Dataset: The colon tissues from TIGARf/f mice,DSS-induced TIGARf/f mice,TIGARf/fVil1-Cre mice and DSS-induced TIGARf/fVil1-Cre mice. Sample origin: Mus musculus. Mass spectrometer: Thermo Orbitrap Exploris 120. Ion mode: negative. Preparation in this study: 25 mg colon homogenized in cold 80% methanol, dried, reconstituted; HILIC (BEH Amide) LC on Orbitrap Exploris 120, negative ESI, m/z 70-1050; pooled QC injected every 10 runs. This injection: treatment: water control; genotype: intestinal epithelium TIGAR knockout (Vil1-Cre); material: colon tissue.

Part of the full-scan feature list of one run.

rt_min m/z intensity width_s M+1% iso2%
2.21 111.0200 5.5e7 5 5 -
2.21 243.8993 2.0e7 18 1 39
2.21 245.0292 3.3e6 4 9 -
2.21 119.9789 1.7e6 2 - -
2.22 269.0092 2.3e6 5 - -
2.23 193.0230 1.4e6 5 10 -
2.24 121.9719 2.1e6 3 - -
2.25 116.9286 2.1e6 10 - -
2.28 134.0473 1.5e6 4 6 -
2.28 296.0823 1.3e6 4 16 6
2.31 85.0043 1.2e6 3 - -
2.32 72.9931 5.4e6 2 - -
2.35 72.9931 6.4e6 4 3 -
2.37 242.1762 2.0e6 7 15 -
2.38 241.0830 2.1e6 6 13 -
2.39 85.0043 1.3e6 3 - -
2.39 218.9583 1.9e6 105 6 -
2.40 72.9931 5.5e6 11 - -
2.44 116.9286 1.8e6 14 - -
2.49 85.0043 1.3e6 3 - -
2.52 194.0129 1.7e7 7 5 4
2.52 864.5756 2.2e6 11 - -
2.53 183.0663 2.3e7 5 10 1
2.54 866.5904 1.9e6 21 - -
2.54 139.0765 1.5e6 5 9 -
2.54 153.9816 1.4e6 10 - -
2.57 868.6053 1.2e6 21 - -
2.60 838.5600 1.2e6 12 - -
2.61 840.5756 5.7e6 19 51 -
2.63 244.9652 1.4e6 66 - -
2.64 240.9696 3.8e6 72 - -
2.65 235.9735 4.5e6 103 - -
2.65 242.9665 2.2e6 68 - -
2.65 116.9286 1.5e6 2 - -
2.67 80.9168 1.6e6 2 - -
2.67 78.9189 1.5e6 3 - -
2.68 842.5896 3.1e6 18 - -
2.70 210.0078 3.6e6 4 6 -
2.72 227.0674 2.1e6 4 10 -
2.72 116.9286 1.6e6 6 - -
2.72 135.0452 1.4e6 7 10 -
2.73 843.5943 1.4e6 18 54 19
2.75 816.5755 4.0e6 16 46 -
2.75 814.5601 1.9e6 11 - -
2.76 223.9543 3.0e6 75 - -
2.77 818.5884 1.2e6 16 40 -
2.79 244.0727 1.5e6 4 15 -
2.80 225.9512 1.7e6 73 - -
2.80 227.9500 1.2e6 74 7 -
2.80 287.9943 1.2e6 108 - -
2.83 116.9286 1.4e6 6 - -
2.83 790.5602 1.4e6 14 51 16
2.86 213.0517 1.3e6 3 9 -
2.88 116.9286 1.4e6 4 - -
2.89 234.9758 4.6e6 73 - -
2.89 218.0064 1.2e6 75 - -
2.90 401.0873 2.0e6 4 24 3
2.90 236.9711 1.8e6 70 - -
2.91 217.0030 1.8e7 107 - -
2.91 119.9761 2.3e6 4 - -
2.92 85.0043 1.3e6 3 - -
2.96 391.2848 9.2e6 9 - -
2.96 116.9286 1.4e6 3 - -
2.97 473.2883 1.2e6 9 - -
2.97 392.2882 2.7e6 9 - -
2.98 866.5901 1.7e6 5 43 -
2.98 85.0043 1.2e6 2 - -
2.99 864.5756 2.2e6 3 55 -
3.00 187.0374 2.8e6 6 8 -
3.00 119.9761 2.3e6 4 - -
3.01 286.2388 1.9e6 7 - -
3.01 494.3345 1.2e6 9 - -
3.02 514.3244 3.7e7 10 26 5
3.02 487.3054 9.2e6 10 28 32
3.02 511.3499 7.8e6 10 31 6
3.02 840.5755 6.2e6 3 51 -
3.02 843.5488 1.3e6 3 53 -
3.02 838.5600 1.2e6 3 52 -
3.03 119.9761 1.9e6 4 - -
3.03 401.0873 1.4e6 3 24 -
3.07 842.5903 3.0e6 4 47 28
3.07 129.0558 1.6e6 12 - -
3.11 814.5602 1.6e6 4 51 -
3.11 816.5757 4.7e6 3 46 -
3.13 116.9286 1.2e6 12 - -
3.15 790.5601 1.5e6 3 47 15
3.16 201.0255 2.4e6 112 - -
3.16 219.9775 1.8e6 53 6 -
3.17 85.0043 1.4e6 2 - -
3.19 141.0170 5.6e6 75 - -
3.21 245.8948 5.8e6 50 - -
3.23 216.8804 1.4e6 29 - -
3.28 220.9769 1.3e6 4 - -
3.29 163.0183 3.7e7 3 4 5
3.29 136.0074 2.0e7 2 3 4
3.29 247.9959 6.1e6 4 4 5
3.29 197.8522 2.9e6 28 8 61
3.29 321.0075 1.7e6 3 10 -
3.29 349.0252 6.1e6 3 9 8
3.29 245.0214 1.5e6 3 8 6
3.29 291.8892 1.4e6 3 - -
3.29 80.9652 1.2e6 2 - -
3.30 195.8552 2.3e6 28 - -
3.30 122.9758 2.1e6 5 - -
3.31 209.9491 3.6e6 27 13 2
3.34 146.9660 3.2e6 51 - -
3.35 225.9267 1.3e6 24 - -
3.35 202.0722 1.3e6 3 10 -
3.36 243.8994 1.1e7 10 - -
3.36 245.8948 4.4e6 10 - -
3.36 122.9758 2.6e6 3 - -
3.40 85.0043 1.2e6 3 - -
3.49 134.0473 4.3e6 3 5 -
3.52 286.0933 2.6e6 11 - -
3.52 304.1038 1.4e6 11 14 -
3.56 85.0043 1.3e6 1 - -
3.59 281.2486 1.3e6 4 20 2
3.61 367.0989 1.3e7 4 13 3
3.62 340.0799 3.3e6 9 14 31
3.62 428.0865 1.7e6 3 16 4
3.63 255.2330 2.6e6 4 17 2
3.67 195.8552 1.5e6 7 - -
3.68 168.8363 6.0e6 7 - -
3.68 174.8287 2.5e6 7 - -
3.68 197.8522 1.9e6 5 8 58
3.69 170.8332 9.4e6 7 5 68
3.71 243.0622 2.0e7 3 10 1
3.71 200.0564 2.2e6 2 9 -
3.72 122.9758 8.5e6 8 2 5
3.72 279.0389 8.4e6 2 10 33
3.72 306.0579 3.6e6 2 10 2
3.73 85.0043 1.4e6 2 - -
3.73 134.0472 2.3e6 1 6 -
3.73 266.0895 2.2e6 3 10 -
3.75 82.2775 1.5e6 1 - -
3.76 85.0043 1.5e6 1 - -
3.77 582.3775 3.2e6 3 29 7
3.78 740.4925 4.7e7 3 41 10
3.78 737.5181 1.6e7 3 44 10
3.78 82.2776 2.4e6 3 - -
3.78 801.4801 2.3e6 3 44 15
3.78 720.5028 1.9e6 3 42 10
3.78 713.4736 3.4e7 3 41 38
3.78 79.2754 1.7e6 3 - -
3.80 135.0313 1.1e7 2 5 -
3.80 87.0087 1.9e6 7 - -
3.81 146.9660 3.4e6 3 - -
3.83 554.3463 7.9e6 3 30 6
3.85 602.3464 1.3e6 3 32 -
3.86 565.3624 2.1e6 3 29 6
3.87 582.3775 2.4e7 3 31 7
3.88 580.3620 6.1e6 3 32 -
3.88 172.8304 3.7e6 5 7 45
3.88 243.8993 1.5e6 2 - -
3.88 568.3621 1.2e6 3 28 7
3.88 170.8332 6.1e6 5 - -
3.88 168.8362 3.9e6 5 - -
3.89 85.0043 1.6e6 10 3 -
3.90 87.0087 1.7e6 3 - -
3.90 578.3463 4.0e6 3 33 -
3.91 557.3208 1.7e6 3 29 7
3.92 554.3462 6.3e7 3 30 6
3.92 537.3309 5.1e6 3 30 6
3.92 480.3092 3.4e6 3 27 4
3.92 530.3016 1.7e6 3 30 31
3.92 636.3492 1.6e6 3 34 8
3.92 462.2988 1.4e6 3 26 -
3.93 85.0043 1.2e6 6 - -
3.93 540.3305 1.3e6 4 33 -
3.94 552.3307 1.3e6 3 29 -
3.95 243.8993 2.1e6 14 - -
3.95 436.2830 2.5e6 3 26 5
3.98 526.3150 1.3e6 2 28 -
4.01 524.2781 1.7e6 2 29 -
4.02 500.2781 4.3e6 2 28 -
4.03 480.3095 3.2e6 3 28 5
4.03 367.0989 2.0e6 4 13 4
4.04 478.2937 3.8e6 2 25 -
4.04 85.0043 1.2e6 3 - -
4.08 452.2780 3.7e6 2 23 4
4.26 85.0043 1.4e6 5 - -
4.28 161.0092 1.8e6 3 6 1
4.34 141.0169 4.1e6 5 - -
4.34 197.8522 2.1e6 35 - -
4.34 195.8552 1.6e6 35 - -
4.37 199.8499 1.2e6 35 - -
4.37 166.0180 1.2e6 2 4 5
4.44 85.0043 1.4e6 8 - -
4.47 141.0169 4.4e6 8 - -
4.48 188.0829 1.8e6 2 10 -
4.52 243.8993 3.3e6 1 - -
4.52 255.8222 3.0e6 2 - -
4.52 257.8192 2.9e6 2 - -
4.52 219.8454 1.9e6 2 - -
4.52 245.8949 1.3e6 1 - -
4.52 221.8425 1.3e6 2 - -
4.52 261.8924 1.1e6 1 6 67
4.52 216.8804 1.7e6 1 - -
4.52 153.8686 1.5e6 3 - -
4.53 170.8332 3.1e7 15 5 70
